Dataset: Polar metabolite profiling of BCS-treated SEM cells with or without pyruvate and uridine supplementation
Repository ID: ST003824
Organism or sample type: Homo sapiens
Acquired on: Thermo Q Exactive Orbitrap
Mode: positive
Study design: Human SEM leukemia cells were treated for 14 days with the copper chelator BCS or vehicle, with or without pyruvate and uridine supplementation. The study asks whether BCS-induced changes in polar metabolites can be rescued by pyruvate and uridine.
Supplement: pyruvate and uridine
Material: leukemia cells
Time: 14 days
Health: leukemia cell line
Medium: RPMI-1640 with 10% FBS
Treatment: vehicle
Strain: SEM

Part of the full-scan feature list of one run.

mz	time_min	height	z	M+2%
182.081	7.59	1.8e7	1	-
174.084	7.59	7.0e6	1	-
165.054	7.59	4.6e6	1	-
136.075	7.59	4.4e6	1	-
191.105	7.59	2.1e6	-	-
123.044	7.59	1.3e6	1	-
418.959	7.59	1.1e6	1	-
414.004	7.59	1.0e6	1	9
192.108	7.61	3.2e7	-	-
145.099	7.61	6.2e6	-	-
127.076	7.61	1.2e6	-	-
156.074	7.61	1.1e6	-	-
454.175	7.61	1.0e6	1	-
256.092	7.64	5.1e6	1	1
170.092	7.64	2.6e6	1	-
128.070	7.69	6.3e5	1	-
120.065	7.84	3.2e6	-	-
162.112	7.89	8.1e6	1	1
156.029	7.89	8.4e5	1	-
274.103	7.91	9.8e5	1	-
146.117	7.97	3.6e6	1	-
249.107	8.07	7.5e5	1	-
175.107	8.09	3.3e6	1	-
166.053	8.14	7.9e6	1	5
174.039	8.14	1.9e6	-	-
74.096	8.17	2.7e6	1	-
172.067	8.17	1.9e6	-	-
198.089	8.17	1.2e6	1	-
385.126	8.22	7.0e5	1	-
203.066	8.27	1.7e6	1	29
247.057	8.29	1.0e7	1	2
232.081	8.29	4.2e6	1	-
269.039	8.29	2.9e6	1	-
438.098	8.29	1.4e6	1	-
215.054	8.29	1.3e6	1	-
173.020	8.29	6.1e5	-	-
323.010	8.32	6.7e6	1	9
319.003	8.32	1.8e6	1	10
344.992	8.32	1.1e6	-	-
155.045	8.32	9.2e5	-	-
338.340	8.32	9.1e5	1	-
448.048	8.32	7.7e5	-	-
499.055	8.32	6.7e5	-	-
132.065	8.32	6.5e5	-	-
192.050	8.34	5.5e7	1	1
212.095	8.34	1.8e7	1	4
174.039	8.34	1.2e7	1	1
210.060	8.34	3.6e6	1	-
337.029	8.34	3.2e6	1	8
713.060	8.34	3.2e6	1	81
711.063	8.34	2.7e6	1	-
338.048	8.34	2.4e6	-	-
209.076	8.34	2.0e6	1	-
340.045	8.34	2.0e6	-	-
225.071	8.34	2.0e6	1	-
190.034	8.34	1.8e6	1	25
208.045	8.34	1.7e6	1	-
717.054	8.34	1.6e6	1	40
202.034	8.34	1.5e6	-	-
709.066	8.34	1.4e6	1	-
336.051	8.34	1.2e6	-	-
446.051	8.34	1.1e6	-	-
191.066	8.34	1.1e6	1	-
148.060	8.34	1.1e6	-	-
146.044	8.34	1.1e6	-	-
156.029	8.34	1.0e6	-	-
177.043	8.34	9.6e5	-	-
319.018	8.34	9.3e5	1	-
257.076	8.34	9.2e5	1	-
342.042	8.34	8.5e5	-	-
239.138	8.34	7.2e5	-	-
173.055	8.34	7.2e5	-	-
130.050	8.34	6.7e5	-	-
232.042	8.37	5.4e6	1	2
444.054	8.37	1.0e6	-	-
179.040	8.37	8.7e5	-	-
285.046	8.37	7.0e5	-	-
214.032	8.39	1.6e6	1	-
104.070	8.39	1.5e6	-	-
230.026	8.42	1.5e6	1	-
410.071	8.42	7.8e5	1	-
247.092	8.44	6.8e5	-	-
319.075	8.44	6.5e5	1	-
141.999	8.57	7.6e5	-	-
203.066	8.64	9.5e5	1	-
120.065	8.69	1.2e7	1	1
125.076	8.69	5.9e6	-	-
102.055	8.69	2.0e6	1	-
74.060	8.69	1.2e6	1	-
107.065	8.69	7.5e5	-	-
78.067	8.69	7.0e5	-	-
118.079	8.74	2.5e6	-	-
165.087	8.77	2.8e7	-	-
156.076	8.77	1.6e7	1	1
90.055	8.77	9.1e5	-	-
86.060	8.79	2.0e6	1	7
164.084	8.79	1.2e6	-	-
110.071	8.79	8.9e5	1	-
132.065	8.82	8.6e7	1	1
133.068	8.82	5.2e6	1	-
189.196	8.82	1.5e6	1	-
249.107	8.82	9.4e5	1	-
114.055	8.82	6.9e5	-	-
132.075	8.84	2.0e7	1	3
94.062	8.84	1.1e6	-	-
355.066	8.84	8.8e5	1	-
104.107	8.89	7.6e6	1	-
280.091	8.89	7.5e5	-	-
441.160	8.92	3.0e7	1	3
258.109	8.94	1.3e8	1	1
118.079	8.94	2.4e6	-	-
129.066	8.94	9.8e5	-	-
442.126	8.94	7.9e5	-	-
124.999	8.94	6.2e5	-	-
94.062	8.97	3.4e6	-	-
232.042	8.97	1.9e6	1	-
143.056	8.97	1.4e6	-	-
231.097	8.97	1.0e6	-	-
230.026	8.97	6.8e5	-	-
333.085	8.99	3.7e7	1	-
90.055	8.99	1.5e7	1	1
336.088	8.99	6.3e6	-	-
337.029	9.02	4.7e6	1	10
148.060	9.02	3.7e6	-	-
210.060	9.02	1.2e6	-	-
345.054	9.02	8.8e5	1	-
148.003	9.02	6.4e5	-	-
126.022	9.04	2.7e7	1	5
192.050	9.04	5.8e6	1	-
251.036	9.04	2.1e6	1	-
319.018	9.04	1.4e6	1	11
501.065	9.04	6.3e5	1	-
95.012	9.07	3.7e6	1	-
174.039	9.07	3.1e6	1	-
323.093	9.07	9.2e5	-	-
486.070	9.07	7.9e5	1	-
338.340	9.07	6.4e5	1	-
278.086	9.07	6.2e5	1	-
177.039	9.09	4.1e7	1	1
141.018	9.09	9.9e6	1	1
129.018	9.09	6.1e6	1	-
199.021	9.09	5.2e6	1	-
194.065	9.09	4.2e6	1	-
84.044	9.09	2.7e6	-	-
368.080	9.09	2.5e6	-	-
377.085	9.09	1.1e6	-	-
159.028	9.09	9.0e5	-	-
113.023	9.09	7.6e5	-	-
178.070	9.09	7.2e5	-	-
85.028	9.09	6.3e5	-	-
110.027	9.14	3.8e6	-	-
361.055	9.16	1.4e7	1	-
360.059	9.16	3.3e6	-	-
394.076	9.16	1.5e6	-	-
255.016	9.16	1.3e6	-	-
373.035	9.16	1.0e6	1	-
170.057	9.19	3.7e7	1	1
348.068	9.19	6.5e6	1	3
378.081	9.19	4.4e6	1	-
237.005	9.19	1.4e6	-	-
276.997	9.19	1.1e6	-	-
147.069	9.19	9.1e5	-	-
130.044	9.21	1.5e6	-	-
84.044	9.24	1.5e7	1	-
232.081	9.24	9.7e5	-	-
148.079	9.26	1.6e7	1	1
171.076	9.26	5.5e6	1	-
101.071	9.26	4.5e6	1	-
95.012	9.26	1.9e6	-	-
102.055	9.26	9.7e5	-	-
130.049	9.29	3.2e8	1	1
147.076	9.29	2.8e8	1	1
131.053	9.29	1.8e7	1	-
148.073	9.29	2.3e6	1	-
87.055	9.29	1.3e6	-	-
332.560	9.29	1.2e6	2	-
233.076	9.29	7.2e5	-	-
84.044	9.31	1.5e7	1	-
664.112	9.31	9.6e6	1	6
848.124	9.31	7.5e5	1	-
123.055	9.34	6.7e5	-	-
87.055	9.36	9.5e6	1	1
74.023	9.36	1.3e6	-	-
133.060	9.38	1.3e8	1	1
134.064	9.38	6.0e6	1	-
116.034	9.38	5.7e6	1	-
375.038	9.38	8.1e5	1	14
284.028	9.38	6.7e5	2	-
493.109	9.41	2.2e6	1	-
88.039	9.41	1.1e6	-	-
134.057	9.41	1.0e6	-	-
263.086	9.41	1.0e6	1	-
189.196	9.41	8.3e5	-	-
87.055	9.43	9.9e6	1	-
383.037	9.46	8.1e6	1	-
90.055	9.46	4.4e6	1	-
191.066	9.46	2.1e6	1	-
382.040	9.46	2.0e6	-	-
335.080	9.46	1.5e6	-	-
399.010	9.46	1.1e6	-	-
257.076	9.46	9.2e5	1	-
347.070	9.46	9.2e5	-	-
166.071	9.46	7.2e5	-	-
190.071	9.46	6.5e5	-	-
224.076	9.48	1.6e6	1	-
144.065	9.48	1.1e6	-	-
162.076	9.51	7.8e6	1	-
106.050	9.51	5.5e6	1	-
180.086	9.51	2.6e6	1	-
110.057	9.51	1.2e6	-	-
104.070	9.53	8.3e6	1	-
102.055	9.53	2.1e6	-	-
87.044	9.53	1.6e6	1	-
86.060	9.53	1.5e6	-	-
361.181	9.53	8.0e5	1	-
148.060	9.61	1.5e8	1	1
154.074	9.61	5.4e6	-	-
131.117	9.61	1.7e6	-	-
76.039	9.61	7.8e5	-	-
165.087	9.63	3.7e6	-	-
355.066	9.63	1.4e6	1	6
114.091	9.63	1.0e6	-	-
130.049	9.66	8.7e7	1	1
102.055	9.66	8.4e6	1	-
171.076	9.66	2.0e6	-	-
136.063	9.66	1.7e6	-	-
148.055	9.66	1.3e6	1	-
148.054	9.66	1.2e6	1	-
148.066	9.66	1.0e6	-	-
149.057	9.66	6.5e5	-	-
84.044	9.68	1.2e7	1	-
216.062	9.68	2.4e6	1	-
171.149	9.68	1.1e6	-	-
131.033	9.68	9.0e5	-	-
148.065	9.68	8.6e5	-	-
238.044	9.68	7.5e5	-	-
146.165	9.68	6.8e5	-	-
278.086	9.68	6.3e5	1	-
399.142	9.76	7.3e6	1	4
184.062	9.76	1.4e6	-	-
159.076	9.76	1.2e6	-	-
130.159	9.76	7.8e5	1	-
156.042	9.76	7.2e5	-	-
339.106	9.78	2.1e6	1	-
206.054	9.80	2.3e6	-	-
184.080	9.80	1.6e6	-	-
134.044	9.80	9.8e5	-	-
389.119	9.80	7.3e5	-	-
367.137	9.83	4.0e7	1	2
131.117	9.83	2.9e6	-	-
427.103	9.83	1.7e6	1	-
176.103	9.83	1.2e6	-	-
395.158	9.83	6.7e5	1	-
184.073	9.85	4.0e8	1	1
124.999	9.85	1.8e6	-	-
134.044	9.85	1.5e6	-	-
139.055	9.85	9.9e5	-	-
242.126	9.85	6.8e5	-	-
185.070	9.88	1.2e6	-	-
262.050	9.90	9.4e6	1	3
166.070	9.93	4.9e6	-	-
688.127	9.95	3.2e6	1	11
691.131	9.95	6.2e5	1	11
505.068	9.98	4.0e7	1	8
508.071	9.98	7.0e6	1	8
321.091	9.98	6.5e5	1	-
527.050	10.00	1.1e6	1	-
477.079	10.08	3.7e6	1	4
130.049	10.08	3.3e6	-	-
189.196	10.08	1.3e6	1	-
166.070	10.10	4.0e7	1	1
250.091	10.10	1.5e6	1	-
148.060	10.13	5.0e6	-	-
120.065	10.13	8.6e5	-	-
459.068	10.15	1.1e6	1	-
428.034	10.20	3.6e6	1	3
320.059	10.20	1.7e6	1	-
210.060	10.20	1.1e6	1	-
192.050	10.20	9.5e5	1	-
138.055	10.23	2.3e6	1	-
74.096	10.25	2.0e6	1	-
293.097	10.25	9.0e5	1	-
245.112	10.25	7.9e5	1	-
608.087	10.28	6.8e6	1	6
204.086	10.28	5.8e6	1	1
186.076	10.28	2.7e6	1	-
630.065	10.28	1.1e6	1	8
144.065	10.30	7.4e5	1	-
275.087	10.35	2.0e6	1	-
277.138	10.45	1.1e6	1	-
231.097	10.45	7.8e5	1	-
263.123	10.68	4.2e6	1	1
203.052	10.71	3.0e6	1	-
165.087	10.71	1.8e6	-	-
156.076	10.71	9.1e5	-	-
223.074	10.73	1.5e6	-	-
244.078	10.73	8.9e5	1	-
130.050	10.86	3.8e6	1	-
148.060	10.86	2.8e6	-	-
231.010	11.01	1.6e6	1	-
210.060	11.04	1.2e6	1	-
226.055	11.04	6.3e5	-	-
365.080	11.06	7.5e5	1	-
212.095	11.09	5.5e6	1	-
405.007	11.14	3.0e6	1	3
584.086	11.14	1.6e6	1	4
508.001	11.17	1.0e7	1	3
529.970	11.17	2.8e6	1	15
570.995	11.17	1.4e6	1	16
422.034	11.17	1.3e6	1	-
136.061	11.19	1.5e6	1	-
291.129	11.22	1.5e6	1	-
148.060	11.39	1.2e6	-	-
130.050	11.39	1.1e6	-	-
305.096	11.47	1.8e6	1	-
327.078	11.47	1.4e6	1	-
277.102	11.50	8.7e5	1	-
180.086	11.65	8.6e5	-	-
162.076	11.65	7.0e5	1	-
148.060	11.93	9.9e5	-	-
148.060	12.08	1.0e6	-	-
484.974	12.14	3.5e6	1	3
506.942	12.14	1.2e6	1	17
502.001	12.16	2.4e6	1	3
547.971	12.16	7.7e5	1	18
215.016	12.29	7.2e5	1	-
483.990	12.47	1.7e6	1	3
148.060	12.54	9.5e5	-	-
130.050	12.54	8.6e5	-	-
133.097	12.59	2.0e6	1	-
116.070	12.59	1.1e6	1	3
523.996	13.11	6.9e5	1	4
101.071	13.26	1.0e6	1	-
171.149	13.50	8.6e5	-	-
130.086	13.70	8.8e5	1	-
155.127	13.73	4.1e6	-	-
137.103	13.73	2.1e6	-	-
147.112	13.73	7.5e5	1	-
322.075	13.78	7.0e6	1	3
344.057	13.78	4.7e6	1	2
360.031	13.78	8.2e5	1	6
304.065	13.78	6.7e5	1	-
665.124	13.78	6.7e5	1	6
146.165	14.06	9.3e5	-	-
175.118	14.17	3.9e7	1	-
185.127	14.24	1.8e7	-	-
184.123	14.24	9.0e5	-	-
171.149	14.40	9.2e5	-	-
135.101	16.36	6.5e5	-	-
165.087	17.48	1.3e6	-	-
128.953	17.66	1.9e6	-	-
146.165	17.74	1.5e6	-	-
548.864	18.01	2.2e6	-	-
128.948	18.01	2.2e6	-	-
212.935	18.01	1.8e6	-	-
128.959	18.01	1.7e6	-	-
625.781	18.01	9.3e5	1	-
128.961	18.01	8.4e5	-	-
234.905	18.01	7.5e5	-	-
811.796	18.01	6.8e5	-	-
274.894	18.01	6.8e5	-	-
694.840	18.01	6.6e5	-	-
380.872	18.04	3.4e7	1	-
486.837	18.04	1.6e7	-	-
208.938	18.04	8.2e6	1	-
658.770	18.04	6.7e6	1	4
592.826	18.04	5.6e6	-	-
252.927	18.04	3.0e6	-	-
738.806	18.04	2.3e6	-	-
928.752	18.04	1.9e6	1	-
990.751	18.04	1.4e6	-	-
696.812	18.04	1.3e6	-	-
634.814	18.04	1.1e6	-	-
128.946	18.04	1.0e6	-	-
968.767	18.04	9.7e5	-	-
864.775	18.04	9.6e5	1	-
499.826	18.04	9.3e5	-	-
791.785	18.04	8.7e5	-	-
687.794	18.04	8.2e5	-	-
769.802	18.04	7.9e5	-	-
910.717	18.04	7.0e5	-	-
886.757	18.04	6.7e5	-	-
948.756	18.04	6.5e5	-	-
274.909	18.06	8.8e7	1	2
446.844	18.06	2.7e7	1	2
552.810	18.06	1.6e7	1	3
402.880	18.06	1.1e7	1	-
530.827	18.06	6.5e6	1	3
636.787	18.06	6.2e6	-	-
676.802	18.06	4.2e6	1	4
720.768	18.06	3.7e6	1	-
764.728	18.06	3.1e6	1	7
354.893	18.06	2.5e6	-	-
526.882	18.06	2.5e6	-	-
742.751	18.06	1.8e6	-	-
950.729	18.06	1.3e6	1	-
707.804	18.06	1.2e6	1	-
932.698	18.06	1.1e6	-	-
833.779	18.06	9.5e5	-	-
645.806	18.06	9.3e5	-	-
